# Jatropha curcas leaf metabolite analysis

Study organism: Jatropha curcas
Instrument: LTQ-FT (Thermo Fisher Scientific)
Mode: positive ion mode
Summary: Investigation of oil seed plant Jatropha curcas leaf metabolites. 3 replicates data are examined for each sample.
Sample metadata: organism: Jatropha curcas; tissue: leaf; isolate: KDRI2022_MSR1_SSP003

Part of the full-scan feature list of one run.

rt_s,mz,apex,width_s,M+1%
302,609.285,8.3e5,8,24
302,810.425,3.1e5,8,84
302,304.643,5.8e4,16,-
302,810.381,4.1e4,8,75
302,821.415,2.9e4,10,96
302,1101.709,2.9e4,10,72
308,816.987,3.2e4,18,26
308,814.989,2.8e4,18,40
308,308.001,2.7e4,9,14
317,235.181,3.8e4,8,19
317,1123.680,3.4e4,28,69
319,308.001,2.7e4,12,13
321,376.038,6.4e4,19,-
321,235.181,4.7e4,25,15
321,271.188,2.7e4,15,18
328,578.772,3.2e4,9,-
328,494.810,2.3e4,9,-
330,1139.654,6.5e4,23,-
330,510.784,6.3e4,12,-
330,358.835,5.5e4,10,-
330,678.707,3.9e4,10,-
330,594.745,3.6e4,10,-
330,662.733,3.6e4,11,-
330,426.822,2.8e4,12,-
330,746.695,2.4e4,9,-
331,290.847,7.3e4,9,-
331,526.758,7.2e4,10,-
331,442.796,6.6e4,10,-
331,610.719,5.5e4,9,-
331,694.681,5.3e4,9,16
331,542.732,3.9e4,9,-
331,626.693,3.9e4,9,-
331,778.643,3.9e4,9,24
331,846.631,3.5e4,10,-
331,528.756,3.3e4,10,-
331,762.669,3.0e4,10,25
331,930.592,2.8e4,10,-
331,612.718,2.8e4,10,-
331,206.886,2.7e4,10,-
333,374.809,6.4e4,9,-
333,274.873,5.7e4,12,-
333,458.770,3.3e4,9,-
333,544.730,2.6e4,9,-
333,710.655,2.4e4,9,-
335,287.162,5.7e4,18,15
335,292.845,2.4e4,7,-
337,1140.657,5.0e4,23,-
337,647.237,2.9e4,20,30
340,235.181,3.9e4,7,18
342,376.038,6.7e4,25,19
344,235.181,4.7e4,27,15
344,308.001,2.9e4,22,-
346,309.998,2.6e4,20,-
348,1123.679,2.9e4,12,63
348,589.044,2.2e4,11,13
364,235.181,2.5e4,9,-
364,417.160,2.3e4,7,-
366,439.143,1.8e5,12,14
366,564.214,9.5e4,7,22
368,434.187,6.5e4,12,20
368,439.129,3.0e4,12,17
368,439.138,2.3e4,12,-
369,376.038,7.9e4,14,25
369,380.032,2.3e4,12,26
372,489.076,7.0e4,13,17
372,308.001,4.3e4,24,11
372,380.108,3.6e4,13,26
372,383.116,3.3e4,10,-
372,625.276,2.3e4,34,24
374,325.113,7.9e4,8,10
374,290.076,3.1e4,13,-
381,365.105,1.8e5,7,14
381,527.159,9.1e4,13,16
381,522.203,7.3e4,15,16
384,619.206,9.3e4,10,18
384,614.251,3.5e4,10,-
386,702.254,7.8e4,14,25
386,360.155,7.1e4,14,13
386,272.134,5.5e4,10,-
386,707.239,4.3e4,14,39
386,235.177,2.9e4,29,-
386,351.134,2.7e4,12,-
386,343.123,2.5e4,8,-
388,360.150,7.3e5,16,16
388,702.267,4.9e5,12,24
388,1044.384,2.3e5,12,39
388,360.141,1.7e5,14,13
388,325.113,1.1e5,9,-
388,360.147,1.0e5,14,15
388,702.234,9.4e4,14,21
388,1386.500,6.3e4,12,52
388,685.241,4.9e4,12,22
388,1044.313,3.4e4,12,32
388,351.125,2.6e4,12,-
390,707.222,6.0e5,16,27
390,365.106,4.4e5,14,12
390,1049.339,1.3e5,14,40
390,704.214,1.3e5,14,57
390,707.189,1.1e5,16,20
390,365.096,8.6e4,19,14
390,875.273,8.0e4,12,84
390,235.181,6.8e4,27,15
390,1046.331,6.0e4,14,89
390,1391.454,5.5e4,12,47
390,1217.388,4.0e4,11,80
390,381.080,2.5e4,12,-
390,353.602,2.3e4,12,-
392,533.156,1.2e5,16,40
395,365.107,3.3e5,8,-
395,365.111,4.3e4,12,-
395,362.097,4.2e4,14,34
395,769.193,2.3e4,12,-
398,235.180,5.8e4,14,-
403,404.108,5.2e4,7,36
405,420.103,3.3e4,8,33
405,324.071,3.0e4,10,-
407,376.038,1.1e5,18,19
407,308.002,2.4e4,10,-
408,247.042,3.2e4,23,12
410,471.096,4.4e4,17,17
410,380.032,3.2e4,46,-
412,746.330,5.4e4,8,47
420,235.181,5.0e4,7,-
430,235.181,4.5e4,7,-
441,380.032,2.9e4,12,-
442,309.998,3.0e4,10,-
446,235.181,4.9e4,7,-
449,376.038,1.2e5,27,-
449,235.181,6.6e4,87,-
454,309.998,3.2e4,7,-
457,441.019,3.4e4,22,-
459,376.038,1.3e5,24,18
459,308.001,4.6e4,71,13
459,235.177,3.5e4,47,-
464,380.032,3.3e4,27,21
469,235.181,4.5e4,7,-
469,309.998,2.9e4,17,-
474,380.032,2.8e4,7,-
481,376.038,9.8e4,47,20
484,380.032,3.1e4,22,-
495,309.998,2.9e4,20,-
508,380.032,2.7e4,12,22
528,235.181,4.4e4,7,-
535,376.038,8.2e4,16,-
551,376.038,9.7e4,26,18
551,235.181,5.9e4,7,-
551,309.998,3.1e4,35,-
551,380.032,3.0e4,10,-
563,615.036,4.0e4,9,17
566,380.032,2.9e4,16,19
570,309.998,3.0e4,26,12
577,235.181,5.9e4,117,-
593,309.998,2.9e4,20,13
595,308.001,3.2e4,7,-
604,235.181,4.4e4,7,20
608,376.038,9.6e4,19,-
608,308.001,3.9e4,44,-
611,235.181,5.0e4,7,16
613,380.032,2.6e4,7,22
622,376.038,1.0e5,18,20
622,309.998,3.2e4,30,-
622,380.032,2.8e4,9,-
634,376.040,8.0e4,7,-
641,309.998,2.9e4,18,-
641,380.032,2.6e4,22,17
658,376.038,8.6e4,14,-
659,309.998,3.1e4,57,13
663,308.001,3.8e4,71,-
663,380.032,3.0e4,25,19
665,376.038,1.1e5,9,18
665,235.181,5.6e4,77,15
713,380.032,2.4e4,12,24
725,235.181,5.9e4,23,-
725,309.998,3.1e4,5,-
730,376.038,9.0e4,12,-
732,235.181,5.2e4,32,-
736,380.032,2.7e4,25,-
737,309.998,3.0e4,18,15
745,376.038,8.7e4,7,-
753,235.181,4.2e4,7,15
762,309.999,2.9e4,7,-
771,376.038,1.0e5,15,16
771,380.032,3.3e4,12,18
773,309.998,3.5e4,17,12
775,235.181,5.1e4,7,20
781,308.001,4.4e4,60,-
781,309.998,3.5e4,10,12
781,380.032,3.5e4,26,23
790,235.181,4.2e4,7,21
795,309.998,2.8e4,9,-
802,235.181,5.7e4,7,-
823,376.038,1.2e5,14,18
823,235.181,6.4e4,73,13
823,380.032,3.3e4,21,-
833,376.038,1.1e5,28,17
833,309.998,3.5e4,7,-
847,235.181,4.5e4,7,-
869,235.181,5.2e4,12,20
869,380.032,2.7e4,15,-
879,235.181,6.7e4,56,-
